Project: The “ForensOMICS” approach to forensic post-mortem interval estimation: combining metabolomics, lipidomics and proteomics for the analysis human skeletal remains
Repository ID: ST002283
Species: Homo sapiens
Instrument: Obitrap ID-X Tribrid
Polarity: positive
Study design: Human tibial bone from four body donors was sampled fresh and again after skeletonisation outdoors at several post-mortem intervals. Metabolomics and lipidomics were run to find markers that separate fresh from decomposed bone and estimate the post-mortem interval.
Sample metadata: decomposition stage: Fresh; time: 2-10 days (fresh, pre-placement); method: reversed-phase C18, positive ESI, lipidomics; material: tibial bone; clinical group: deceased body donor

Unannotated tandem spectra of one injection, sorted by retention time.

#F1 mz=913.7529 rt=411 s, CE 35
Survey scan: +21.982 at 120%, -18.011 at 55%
| Peak m/z | rel_int |
| --- | --- |
| 132.0565 | 44 |
| 132.8764 | 44 |
| 143.9724 | 45 |
| 144.9986 | 52 |
| 159.8383 | 47 |
| 182.9318 | 51 |
| 189.1334 | 64 |
| 307.2635 | 100 |
| 366.2237 | 62 |
| 492.3676 | 68 |
| 493.3882 | 90 |
| 494.3929 | 64 |
| 585.7108 | 64 |
| 612.7122 | 66 |
| 676.9172 | 65 |
| 697.2417 | 79 |
| 705.7628 | 64 |
| 721.4611 | 68 |

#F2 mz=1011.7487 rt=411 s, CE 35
| Peak m/z | rel_int |
| --- | --- |
| 109.1008 | 14 |
| 118.1487 | 14 |
| 121.9252 | 15 |
| 129.0972 | 15 |
| 133.0859 | 29 |
| 258.9708 | 19 |
| 640.2876 | 25 |
| 641.0548 | 23 |
| 749.5764 | 21 |
| 785.4376 | 34 |
| 796.6644 | 22 |
| 917.6642 | 28 |
| 943.6275 | 24 |
| 1011.7453 | 100 |

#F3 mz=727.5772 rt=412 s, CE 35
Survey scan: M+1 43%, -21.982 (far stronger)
| Peak m/z | rel_int |
| --- | --- |
| 86.0969 | 16 |
| 89.0601 | 5 |
| 133.0864 | 4 |
| 134.1438 | 1 |
| 146.9826 | 26 |
| 243.9995 | 2 |
| 395.2606 | 2 |
| 408.2863 | 2 |
| 497.3000 | 2 |
| 522.5281 | 8 |
| 525.2548 | 1 |
| 544.5107 | 55 |
| 663.8566 | 1 |
| 668.5042 | 86 |
| 727.5779 | 100 |

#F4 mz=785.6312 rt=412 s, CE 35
| Peak m/z | rel_int |
| --- | --- |
| 86.0963 | 8 |
| 87.0997 | 2 |
| 102.0004 | 1 |
| 109.1009 | 3 |
| 124.9997 | 8 |
| 127.0459 | 1 |
| 184.0732 | 100 |
| 185.0767 | 13 |
| 215.0208 | 1 |
| 218.2122 | 1 |
| 233.1730 | 1 |
| 319.2233 | 2 |
| 340.7906 | 2 |
| 383.2422 | 2 |
| 384.2475 | 3 |
| 494.3929 | 4 |
| 495.4753 | 2 |
| 618.8941 | 2 |

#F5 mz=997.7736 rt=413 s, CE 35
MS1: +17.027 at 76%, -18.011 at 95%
| Peak m/z | rel_int |
| --- | --- |
| 105.0696 | 39 |
| 107.0852 | 38 |
| 109.1012 | 100 |
| 113.8766 | 40 |
| 113.9833 | 44 |
| 133.0858 | 52 |
| 146.1787 | 48 |
| 149.0961 | 50 |
| 150.0633 | 60 |
| 219.1813 | 59 |
| 259.8424 | 70 |
| 304.8997 | 81 |
| 369.2298 | 62 |
| 494.3928 | 99 |
| 646.5287 | 68 |
| 679.6978 | 66 |
| 696.6859 | 75 |
| 742.6609 | 66 |

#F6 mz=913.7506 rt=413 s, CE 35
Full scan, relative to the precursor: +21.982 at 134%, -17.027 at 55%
| Peak m/z | rel_int |
| --- | --- |
| 93.0231 | 37 |
| 95.0853 | 78 |
| 96.9846 | 43 |
| 101.8634 | 48 |
| 109.1012 | 87 |
| 114.1484 | 59 |
| 124.0575 | 58 |
| 136.9188 | 69 |
| 153.0899 | 62 |
| 185.0729 | 61 |
| 226.7523 | 72 |
| 328.2583 | 75 |
| 346.8926 | 71 |
| 494.3940 | 96 |
| 593.4874 | 100 |
| 637.9545 | 90 |

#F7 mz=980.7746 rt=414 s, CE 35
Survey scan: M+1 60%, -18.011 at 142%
| Peak m/z | rel_int |
| --- | --- |
| 109.1012 | 80 |
| 121.1009 | 67 |
| 133.1010 | 39 |
| 135.1163 | 50 |
| 147.1168 | 44 |
| 275.2005 | 54 |
| 277.2151 | 85 |
| 293.2104 | 63 |
| 339.2888 | 57 |
| 425.2999 | 45 |
| 439.5148 | 40 |
| 483.0912 | 45 |
| 493.3872 | 56 |
| 496.7201 | 43 |
| 601.5203 | 100 |
| 617.5109 | 96 |
| 629.4758 | 46 |
| 631.4921 | 54 |

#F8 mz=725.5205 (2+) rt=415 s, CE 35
| Peak m/z | rel_int |
| --- | --- |
| 124.0805 | 10 |
| 131.0702 | 10 |
| 133.0859 | 100 |
| 173.4545 | 27 |
| 173.4642 | 72 |
| 175.0968 | 9 |
| 177.1122 | 52 |
| 199.1251 | 15 |
| 221.1386 | 21 |
| 265.1655 | 9 |
| 272.9263 | 9 |
| 341.3419 | 23 |
| 717.5095 | 20 |
| 725.5239 | 13 |
| 740.4639 | 10 |
| 916.5709 | 8 |
| 1036.7754 | 9 |
| 1367.6808 | 8 |

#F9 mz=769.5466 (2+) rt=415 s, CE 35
| Peak m/z | rel_int |
| --- | --- |
| 133.0856 | 100 |
| 134.0890 | 10 |
| 161.1171 | 8 |
| 173.4558 | 37 |
| 173.4655 | 44 |
| 177.1118 | 45 |
| 199.1248 | 14 |
| 221.1382 | 19 |
| 309.1906 | 9 |
| 341.3412 | 16 |
| 385.3676 | 13 |
| 769.5452 | 24 |
| 804.7642 | 8 |
| 960.5982 | 9 |
| 1049.6477 | 9 |
| 1092.6718 | 9 |
| 1212.8680 | 9 |
| 1213.8837 | 10 |

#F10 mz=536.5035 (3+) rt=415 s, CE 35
| Peak m/z | rel_int |
| --- | --- |
| 149.0446 | 2 |
| 167.0551 | 4 |
| 173.4623 | 3 |
| 239.0946 | 2 |
| 250.2525 | 9 |
| 256.2633 | 2 |
| 262.2525 | 100 |
| 264.2681 | 3 |
| 280.2631 | 13 |
| 299.0612 | 26 |
| 344.9763 | 4 |
| 359.0282 | 3 |
| 415.0364 | 5 |
| 488.4821 | 2 |
| 500.4823 | 7 |
| 503.1071 | 7 |
| 518.4922 | 44 |
| 519.1373 | 3 |

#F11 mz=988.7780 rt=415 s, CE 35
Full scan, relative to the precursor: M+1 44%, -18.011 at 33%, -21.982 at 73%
| Peak m/z | rel_int |
| --- | --- |
| 107.0852 | 30 |
| 109.1009 | 33 |
| 131.0854 | 46 |
| 169.1684 | 42 |
| 176.8137 | 38 |
| 231.9185 | 40 |
| 238.8301 | 39 |
| 277.2154 | 67 |
| 339.2882 | 45 |
| 351.7796 | 48 |
| 491.3719 | 60 |
| 615.4946 | 100 |
| 631.4935 | 66 |
| 643.4534 | 60 |
| 899.5397 | 55 |
| 900.6595 | 80 |
| 907.6980 | 80 |

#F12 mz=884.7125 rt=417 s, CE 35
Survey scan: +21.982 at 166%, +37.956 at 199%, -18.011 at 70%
| Peak m/z | rel_int |
| --- | --- |
| 95.0853 | 24 |
| 97.9376 | 18 |
| 198.0582 | 29 |
| 207.1030 | 27 |
| 227.2000 | 100 |
| 493.3875 | 36 |
| 735.4097 | 40 |

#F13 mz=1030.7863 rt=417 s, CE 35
| Peak m/z | rel_int |
| --- | --- |
| 102.0458 | 21 |
| 107.0854 | 34 |
| 261.0722 | 39 |
| 277.2156 | 45 |
| 312.2891 | 39 |
| 398.4527 | 48 |
| 434.8936 | 42 |
| 679.2967 | 49 |
| 909.1901 | 47 |
| 1030.7939 | 100 |

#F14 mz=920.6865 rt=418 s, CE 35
| Peak m/z | rel_int |
| --- | --- |
| 103.9855 | 30 |
| 107.8503 | 33 |
| 133.0854 | 98 |
| 139.8289 | 53 |
| 177.9809 | 44 |
| 182.0335 | 46 |
| 437.5201 | 54 |
| 572.1371 | 65 |
| 612.4672 | 59 |
| 627.5742 | 50 |
| 754.6052 | 73 |
| 833.5876 | 86 |
| 868.7048 | 76 |
| 875.4827 | 100 |

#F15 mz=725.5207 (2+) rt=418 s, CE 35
| Peak m/z | rel_int |
| --- | --- |
| 133.0856 | 100 |
| 173.4610 | 99 |
| 177.1119 | 45 |
| 199.1249 | 12 |
| 221.1380 | 19 |
| 229.6514 | 8 |
| 309.1908 | 8 |
| 341.3418 | 10 |
| 353.2166 | 8 |
| 717.5122 | 15 |
| 872.5397 | 8 |
| 916.5640 | 10 |
| 992.7534 | 8 |
| 1004.6138 | 7 |
| 1125.8230 | 11 |
| 1168.8416 | 8 |
| 1212.8805 | 9 |
| 1213.8716 | 9 |

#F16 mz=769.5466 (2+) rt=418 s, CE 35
| Peak m/z | rel_int |
| --- | --- |
| 133.0856 | 94 |
| 173.4620 | 100 |
| 175.0964 | 8 |
| 177.1119 | 43 |
| 199.1247 | 9 |
| 221.1378 | 19 |
| 243.1511 | 8 |
| 255.8881 | 7 |
| 283.1740 | 8 |
| 309.1913 | 9 |
| 385.3671 | 8 |
| 409.7336 | 8 |
| 644.8952 | 8 |
| 761.5239 | 8 |
| 769.5500 | 24 |
| 1004.6062 | 12 |
| 1120.5093 | 7 |
| 1257.9050 | 9 |

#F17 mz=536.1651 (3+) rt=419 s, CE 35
| Peak m/z | rel_int |
| --- | --- |
| 149.0447 | 5 |
| 167.0552 | 11 |
| 173.4607 | 24 |
| 236.2374 | 6 |
| 239.0945 | 6 |
| 250.2526 | 10 |
| 262.2527 | 100 |
| 264.2683 | 25 |
| 280.2633 | 14 |
| 299.0615 | 79 |
| 344.9767 | 13 |
| 359.0288 | 9 |
| 415.0370 | 18 |
| 500.4830 | 12 |
| 503.1077 | 21 |
| 518.4930 | 66 |
| 519.1384 | 9 |
| 536.1654 | 6 |

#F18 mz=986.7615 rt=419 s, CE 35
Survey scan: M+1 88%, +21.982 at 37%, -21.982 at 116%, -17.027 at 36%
| Peak m/z | rel_int |
| --- | --- |
| 105.0696 | 56 |
| 109.1008 | 49 |
| 135.1167 | 46 |
| 151.1118 | 100 |
| 169.1012 | 53 |
| 173.1324 | 61 |
| 237.2142 | 44 |
| 275.2006 | 93 |
| 277.2152 | 88 |
| 293.2111 | 76 |
| 472.5722 | 44 |
| 531.4066 | 57 |
| 570.9532 | 48 |
| 572.7293 | 43 |
| 615.4974 | 89 |
| 629.4763 | 53 |
| 649.6599 | 47 |
| 898.6511 | 78 |

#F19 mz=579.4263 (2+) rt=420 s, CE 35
| Peak m/z | rel_int |
| --- | --- |
| 117.0907 | 12 |
| 133.0856 | 100 |
| 147.3568 | 30 |
| 147.3683 | 14 |
| 173.4592 | 65 |
| 177.1118 | 57 |
| 199.1248 | 13 |
| 221.1380 | 30 |
| 313.3090 | 13 |
| 357.3365 | 18 |
| 545.4571 | 29 |
| 570.9160 | 12 |
| 635.3815 | 13 |
| 696.4341 | 15 |
| 723.4409 | 17 |
| 784.4872 | 15 |
| 828.5236 | 13 |
| 876.6663 | 15 |

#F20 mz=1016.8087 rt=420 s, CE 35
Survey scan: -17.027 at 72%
| Peak m/z | rel_int |
| --- | --- |
| 220.1710 | 65 |
| 257.2252 | 72 |
| 277.2172 | 87 |
| 636.4697 | 83 |
| 848.1212 | 80 |
| 955.9371 | 84 |
| 998.6885 | 79 |
| 1016.8091 | 100 |

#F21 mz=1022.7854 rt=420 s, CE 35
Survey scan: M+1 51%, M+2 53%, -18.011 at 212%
| Peak m/z | rel_int |
| --- | --- |
| 109.1008 | 66 |
| 121.1012 | 64 |
| 124.0270 | 61 |
| 143.1655 | 72 |
| 182.0162 | 76 |
| 183.7971 | 77 |
| 189.9760 | 78 |
| 206.0443 | 87 |
| 306.1311 | 82 |
| 603.7094 | 100 |

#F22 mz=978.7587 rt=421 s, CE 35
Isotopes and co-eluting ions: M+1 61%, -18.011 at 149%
| Peak m/z | rel_int |
| --- | --- |
| 109.1008 | 44 |
| 121.1011 | 70 |
| 131.0853 | 47 |
| 133.1004 | 49 |
| 149.1320 | 45 |
| 151.1115 | 53 |
| 161.1322 | 53 |
| 275.2000 | 66 |
| 277.2155 | 100 |
| 283.2630 | 49 |
| 339.2889 | 67 |
| 451.8711 | 49 |
| 552.9293 | 50 |
| 591.5047 | 58 |
| 629.4786 | 74 |
| 630.9556 | 45 |
| 645.4742 | 60 |
| 978.7516 | 78 |

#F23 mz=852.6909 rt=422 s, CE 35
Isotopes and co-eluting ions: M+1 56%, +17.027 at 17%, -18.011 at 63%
| Peak m/z | rel_int |
| --- | --- |
| 95.0853 | 90 |
| 109.1010 | 61 |
| 215.7604 | 49 |
| 279.0826 | 58 |
| 283.1213 | 60 |
| 290.0365 | 63 |
| 337.2755 | 61 |
| 341.7243 | 75 |
| 362.7393 | 55 |
| 427.4528 | 56 |
| 495.3991 | 67 |
| 511.4000 | 67 |
| 553.3728 | 87 |
| 573.4859 | 61 |
| 575.5009 | 100 |
| 581.4045 | 76 |
| 601.5206 | 83 |
| 799.6464 | 78 |

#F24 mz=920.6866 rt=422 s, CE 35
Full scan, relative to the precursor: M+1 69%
| Peak m/z | rel_int |
| --- | --- |
| 109.1008 | 30 |
| 133.0857 | 71 |
| 169.2058 | 45 |
| 223.2418 | 44 |
| 228.1504 | 48 |
| 340.8106 | 43 |
| 684.8904 | 52 |
| 868.7052 | 86 |
| 904.6606 | 100 |

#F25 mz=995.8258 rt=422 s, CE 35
| Peak m/z | rel_int |
| --- | --- |
| 105.0699 | 56 |
| 106.9938 | 53 |
| 107.0058 | 54 |
| 107.0492 | 51 |
| 145.1011 | 72 |
| 223.7809 | 93 |
| 238.2018 | 84 |
| 421.8348 | 86 |
| 872.5322 | 100 |
| 974.5029 | 98 |

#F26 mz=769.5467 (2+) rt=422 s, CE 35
| Peak m/z | rel_int |
| --- | --- |
| 133.0856 | 100 |
| 147.3536 | 11 |
| 147.3632 | 9 |
| 173.4630 | 29 |
| 177.1118 | 53 |
| 184.0730 | 23 |
| 199.1250 | 9 |
| 221.1380 | 29 |
| 309.1895 | 11 |
| 341.3407 | 14 |
| 761.0347 | 13 |
| 761.5350 | 15 |
| 769.5466 | 28 |
| 960.5955 | 10 |
| 1005.6264 | 9 |
| 1125.8239 | 10 |
| 1212.8712 | 9 |
| 1257.9020 | 11 |

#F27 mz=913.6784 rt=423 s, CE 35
| Peak m/z | rel_int |
| --- | --- |
| 95.0849 | 10 |
| 105.8689 | 11 |
| 117.0451 | 10 |
| 127.8820 | 11 |
| 153.1012 | 14 |
| 189.8963 | 16 |
| 202.9648 | 15 |
| 304.0026 | 16 |
| 318.8248 | 18 |
| 627.4550 | 17 |
| 723.4833 | 19 |
| 787.3224 | 17 |
| 825.5853 | 37 |
| 854.7151 | 17 |
| 855.6554 | 17 |
| 913.6729 | 100 |

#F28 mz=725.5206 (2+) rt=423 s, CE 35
| Peak m/z | rel_int |
| --- | --- |
| 133.0854 | 73 |
| 147.3483 | 22 |
| 147.3577 | 41 |
| 147.3684 | 24 |
| 147.3777 | 15 |
| 166.4166 | 15 |
| 170.5822 | 11 |
| 173.4611 | 100 |
| 177.1117 | 37 |
| 179.1680 | 13 |
| 199.1253 | 16 |
| 314.3675 | 13 |
| 360.5200 | 12 |
| 382.6453 | 16 |
| 649.7067 | 13 |
| 1010.4141 | 14 |
| 1291.9487 | 16 |
| 1429.2081 | 15 |

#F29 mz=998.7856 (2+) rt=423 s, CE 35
| Peak m/z | rel_int |
| --- | --- |
| 173.4550 | 42 |
| 173.4646 | 95 |
| 223.0637 | 16 |
| 225.0426 | 13 |
| 281.0505 | 11 |
| 285.0092 | 43 |
| 299.0611 | 44 |
| 300.0622 | 12 |
| 355.0700 | 100 |
| 356.0703 | 23 |
| 359.0286 | 64 |
| 371.1014 | 44 |
| 372.1009 | 15 |
| 429.0880 | 32 |
| 430.0903 | 12 |
| 445.1205 | 17 |
| 504.1086 | 12 |
| 998.7917 | 25 |

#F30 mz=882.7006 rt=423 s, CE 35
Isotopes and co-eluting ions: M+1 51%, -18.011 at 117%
| Peak m/z | rel_int |
| --- | --- |
| 91.0540 | 40 |
| 93.0695 | 63 |
| 95.0852 | 93 |
| 95.8802 | 35 |
| 102.9369 | 30 |
| 109.1008 | 51 |
| 121.1008 | 55 |
| 123.9270 | 47 |
| 134.1222 | 47 |
| 149.8418 | 60 |
| 350.1092 | 63 |
| 466.0331 | 65 |
| 530.6982 | 68 |
| 752.1238 | 68 |
| 882.7064 | 100 |
